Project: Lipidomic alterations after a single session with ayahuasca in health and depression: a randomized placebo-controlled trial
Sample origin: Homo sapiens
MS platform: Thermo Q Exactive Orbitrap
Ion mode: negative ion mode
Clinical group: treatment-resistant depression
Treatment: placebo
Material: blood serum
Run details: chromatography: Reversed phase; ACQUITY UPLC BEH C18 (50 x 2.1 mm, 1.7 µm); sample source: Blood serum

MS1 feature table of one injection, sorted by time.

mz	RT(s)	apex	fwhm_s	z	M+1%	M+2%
146.9184	364	6.7e4	31	-	-	-
169.0169	365	7.8e4	23	-	-	-
182.9885	365	7.0e4	9	-	-	-
257.1029	365	1.0e5	93	-	-	-
391.3054	365	9.1e4	18	-	-	-
213.0154	365	7.5e4	11	-	-	-
301.1291	365	7.0e4	6	-	-	-
259.1552	366	7.0e4	18	-	-	-
451.8752	366	6.9e4	27	-	-	-
568.9476	367	6.8e4	5	-	-	-
428.9147	367	6.5e4	18	-	-	-
216.9172	368	1.4e5	13	-	-	-
140.9724	368	1.3e5	17	-	-	-
318.0364	368	1.3e5	8	-	-	-
231.0872	368	7.5e4	48	-	-	-
217.0199	368	8.2e4	8	-	-	-
465.2725	369	1.4e5	10	-	-	-
175.0974	369	7.8e4	33	-	-	-
331.1761	370	7.8e4	11	-	-	-
285.1343	370	7.7e4	5	-	-	-
136.8630	370	7.6e4	27	-	-	-
237.9504	371	8.7e4	85	-	-	-
469.3114	371	6.3e4	11	-	-	-
403.1969	371	6.9e4	18	-	-	-
410.1625	371	6.7e4	13	-	-	-
221.9992	372	9.8e4	37	-	-	-
375.2934	372	9.4e4	129	-	-	-
153.0920	372	7.5e4	7	-	-	-
327.2542	372	6.4e4	6	-	-	-
146.9716	373	1.3e5	13	-	-	-
116.0798	373	9.1e4	9	-	-	-
117.0557	373	8.6e4	52	-	-	-
257.2394	373	8.4e4	24	-	-	-
255.1237	373	8.1e4	31	-	-	-
356.9767	374	9.5e4	48	-	-	-
572.8043	374	7.6e4	7	-	-	-
111.0199	374	6.8e4	12	-	-	-
512.8380	374	6.7e4	15	-	-	-
219.9990	374	9.2e4	61	-	-	-
418.9131	374	6.7e4	4	-	-	-
376.8909	374	6.6e4	12	-	-	-
343.1759	375	7.3e4	7	-	-	-
217.0876	376	1.5e5	11	-	-	-
412.8736	376	6.8e4	23	-	-	-
412.9503	376	6.5e4	33	-	-	-
147.0134	377	7.0e4	62	-	-	-
345.1553	377	8.5e4	38	-	-	-
431.2282	377	7.2e4	15	-	-	-
209.0042	377	7.2e4	13	-	-	-
522.2385	378	6.9e4	11	-	-	-
251.1481	379	7.6e4	43	-	-	-
358.9512	379	7.3e4	7	-	-	-
249.1495	379	6.8e4	25	-	-	-
229.1442	379	7.7e4	10	-	-	-
591.2793	379	6.6e4	18	-	-	-
403.3065	380	1.2e5	4	-	-	-
257.1029	380	8.7e4	46	-	-	-
428.9148	380	7.2e4	20	-	-	-
146.9720	381	1.2e5	3	-	-	-
123.0563	381	7.2e4	5	-	-	-
173.0454	381	6.9e4	10	-	-	-
554.3462	382	2.3e5	10	1	35	-
216.9176	382	1.5e5	12	-	-	-
113.0608	382	1.0e5	10	-	-	-
145.0869	382	1.0e5	49	-	-	-
457.9982	382	9.6e4	45	-	-	-
255.9604	382	9.5e4	37	-	-	-
183.0329	382	7.6e4	11	-	-	-
216.9850	382	7.4e4	16	-	-	-
116.9285	382	7.4e4	56	-	-	-
435.8602	382	6.8e4	10	-	-	-
169.1233	382	6.7e4	35	-	-	-
415.1971	382	6.6e4	7	-	-	-
153.0920	383	6.9e4	4	-	-	-
172.9618	383	6.5e4	5	-	-	-
127.0764	383	6.5e4	8	-	-	-
359.2077	383	6.4e4	4	-	-	-
331.1761	384	7.5e4	15	-	-	-
139.0230	384	6.5e4	15	-	-	-
246.9940	384	6.5e4	7	-	-	-
253.1442	384	6.4e4	11	-	-	-
146.9595	385	1.3e5	7	-	-	-
270.2520	385	1.1e5	11	-	-	-
547.3113	385	1.1e5	13	-	-	-
371.1701	385	8.7e4	7	-	-	-
141.0112	385	2.7e5	18	-	-	-
301.1654	385	8.0e4	46	-	-	-
550.8398	385	6.7e4	4	-	-	-
149.0094	385	6.5e4	9	-	-	-
283.1914	385	6.5e4	39	-	-	-
461.2393	386	6.5e4	7	-	-	-
217.0869	387	1.3e5	29	-	-	-
300.2624	387	7.0e4	35	-	-	-
343.0369	387	7.0e4	13	-	-	-
345.1553	387	6.5e4	5	-	-	-
127.9965	388	7.7e4	20	-	-	-
838.5600	388	7.7e4	27	-	-	-
352.9485	388	7.3e4	29	-	-	-
169.0169	388	9.5e4	15	-	-	-
159.1025	389	1.0e5	32	-	-	-
157.0355	389	8.4e4	24	-	-	-
245.1029	389	7.4e4	10	-	-	-
131.0612	389	6.8e4	6	-	-	-
372.8653	390	9.6e4	6	-	-	-
246.9941	390	8.7e4	22	-	-	-
183.0047	390	7.8e4	10	-	-	-
129.0193	390	7.4e4	29	-	-	-
285.2071	390	9.2e4	70	-	-	-
182.9886	390	8.3e4	12	-	-	-
276.9312	391	1.1e5	194	-	-	-
216.9182	393	1.4e5	49	-	-	-
140.9721	393	1.3e5	34	-	-	-
259.1186	393	9.1e4	33	-	-	-
123.0564	393	6.6e4	12	-	-	-
361.0118	393	9.4e4	91	-	-	-
189.0073	394	8.0e4	35	-	-	-
253.1442	394	7.0e4	24	-	-	-
361.1864	394	6.9e4	21	-	-	-
568.2260	394	6.6e4	24	-	-	-
333.1554	394	6.4e4	10	-	-	-
141.0628	395	8.4e4	4	-	-	-
146.9720	396	1.6e5	11	-	-	-
543.2293	396	7.4e4	7	-	-	-
117.0557	396	6.8e4	17	-	-	-
194.9280	396	9.2e4	73	-	-	-
381.3373	396	7.4e4	32	-	-	-
229.1078	396	7.2e4	27	-	-	-
580.3617	396	6.8e4	10	-	-	-
213.0767	396	6.8e4	7	-	-	-
206.9803	397	7.1e4	30	-	-	-
217.0216	397	6.6e4	7	-	-	-
217.1080	398	1.0e5	43	-	-	-
125.0431	398	8.9e4	78	-	-	-
410.1620	398	7.2e4	5	-	-	-
213.1135	398	7.0e4	8	-	-	-
197.9630	399	2.1e5	117	-	-	-
217.0173	399	1.3e5	13	-	-	-
403.1966	399	7.9e4	6	-	-	-
249.1495	399	7.3e4	30	-	-	-
142.0120	399	7.2e4	12	-	-	-
311.2954	399	6.8e4	13	-	-	-
216.9856	399	8.2e4	10	-	-	-
218.9632	399	8.1e4	40	-	-	-
319.0337	399	7.9e4	18	-	-	-
229.0446	399	6.7e4	21	-	-	-
316.9250	399	6.5e4	10	-	-	-
255.1237	400	9.4e4	44	-	-	-
508.3563	400	7.5e4	14	-	-	-
298.1564	400	7.2e4	71	-	-	-
259.1550	400	7.1e4	16	-	-	-
140.9862	401	8.9e4	83	-	-	-
301.0105	402	9.7e4	99	-	-	-
572.8048	402	6.9e4	19	-	-	-
331.1761	402	6.9e4	6	-	-	-
513.3027	402	6.9e4	12	-	-	-
352.9486	402	1.0e5	52	-	-	-
412.8736	402	8.5e4	43	-	-	-
116.0797	402	7.9e4	23	-	-	-
189.9795	402	6.6e4	11	-	-	-
183.0330	402	6.5e4	14	-	-	-
199.0526	402	6.4e4	5	-	-	-
141.0115	403	2.7e5	35	-	-	-
431.2282	403	8.7e4	16	-	-	-
413.2200	404	6.4e4	10	-	-	-
282.2522	404	8.3e4	27	-	-	-
336.9517	404	7.6e4	39	-	-	-
283.1915	404	7.6e4	13	-	-	-
817.5799	404	6.6e4	7	-	-	-
141.0626	405	1.2e5	29	-	-	-
182.9885	405	7.0e4	7	-	-	-
123.0564	405	6.9e4	10	-	-	-
146.9598	406	1.2e5	8	-	-	-
391.3055	406	8.6e4	26	-	-	-
329.1605	407	8.7e4	93	-	-	-
451.8751	407	7.4e4	30	-	-	-
371.2076	407	6.4e4	7	-	-	-
140.9723	407	1.2e5	17	-	-	-
300.0808	407	8.7e4	32	-	-	-
111.0200	407	7.6e4	38	-	-	-
229.1442	408	6.9e4	49	-	-	-
415.2332	409	8.3e4	5	-	-	-
157.0505	410	9.4e4	38	-	-	-
257.2394	410	8.9e4	13	-	-	-
251.1481	410	8.3e4	16	-	-	-
428.9149	410	6.8e4	25	-	-	-
145.0869	410	6.7e4	8	-	-	-
165.0408	410	6.7e4	8	-	-	-
274.9621	411	7.7e4	27	-	-	-
149.0607	411	7.0e4	10	-	-	-
211.9312	411	6.9e4	55	-	-	-
141.0113	412	2.4e5	13	-	-	-
183.0046	412	8.5e4	37	-	-	-
161.0455	412	6.3e4	10	-	-	-
375.1660	413	8.0e4	97	-	-	-
591.2795	413	7.2e4	10	-	-	-
345.1552	413	6.9e4	13	-	-	-
550.8396	413	6.8e4	10	-	-	-
183.0330	413	6.6e4	17	-	-	-
369.3011	413	9.3e4	12	-	-	-
407.2819	413	7.7e4	9	-	-	-
